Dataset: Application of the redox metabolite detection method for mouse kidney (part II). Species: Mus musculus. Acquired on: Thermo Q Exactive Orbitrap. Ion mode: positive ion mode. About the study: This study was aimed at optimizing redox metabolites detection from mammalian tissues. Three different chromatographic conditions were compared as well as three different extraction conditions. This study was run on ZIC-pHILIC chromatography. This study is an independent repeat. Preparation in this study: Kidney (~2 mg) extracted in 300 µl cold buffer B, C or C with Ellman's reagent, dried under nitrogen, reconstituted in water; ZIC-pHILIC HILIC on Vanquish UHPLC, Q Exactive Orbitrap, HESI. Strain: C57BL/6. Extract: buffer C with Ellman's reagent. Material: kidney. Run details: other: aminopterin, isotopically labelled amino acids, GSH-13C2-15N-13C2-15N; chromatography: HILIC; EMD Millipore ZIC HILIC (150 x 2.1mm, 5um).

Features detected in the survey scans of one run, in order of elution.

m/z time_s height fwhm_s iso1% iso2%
128.953 13 5.3e5 15 - -
74.079 13 2.0e5 25 - -
306.300 22 7.0e4 72 - -
75.103 38 7.1e4 21 - -
128.953 41 5.6e5 79 - -
74.114 47 1.0e5 12 - -
124.087 74 9.2e5 6 - -
155.154 77 6.1e4 33 - -
74.113 86 7.3e4 21 - -
74.093 92 1.7e5 6 - -
121.966 101 7.1e4 94 - -
233.915 103 1.1e5 43 - -
88.063 104 9.6e5 4 - -
339.289 104 8.2e5 6 - -
867.518 104 7.8e5 6 48 -
860.543 104 7.5e5 6 55 -
834.527 104 6.4e5 9 - -
237.196 104 5.5e5 64 - -
575.503 104 5.3e5 9 40 -
603.535 104 5.2e5 6 - -
361.273 104 5.0e5 4 - -
387.290 104 4.7e5 4 - -
902.575 104 3.9e5 12 - -
858.529 104 3.9e5 6 86 -
866.591 104 3.7e5 10 - -
698.557 104 2.8e5 7 - -
819.520 104 2.3e5 6 - -
810.526 106 9.2e5 7 49 -
599.503 106 5.6e5 7 - -
900.557 106 5.4e5 7 - -
623.504 106 4.7e5 7 - -
651.535 106 3.6e5 7 - -
625.518 106 3.3e5 6 - -
537.507 106 2.7e5 6 - -
883.533 106 1.9e5 4 - -
885.367 107 7.3e5 6 48 -
902.396 107 6.0e5 7 - -
576.465 107 5.8e5 7 - -
752.558 107 4.5e5 13 - -
880.584 107 4.1e5 6 - -
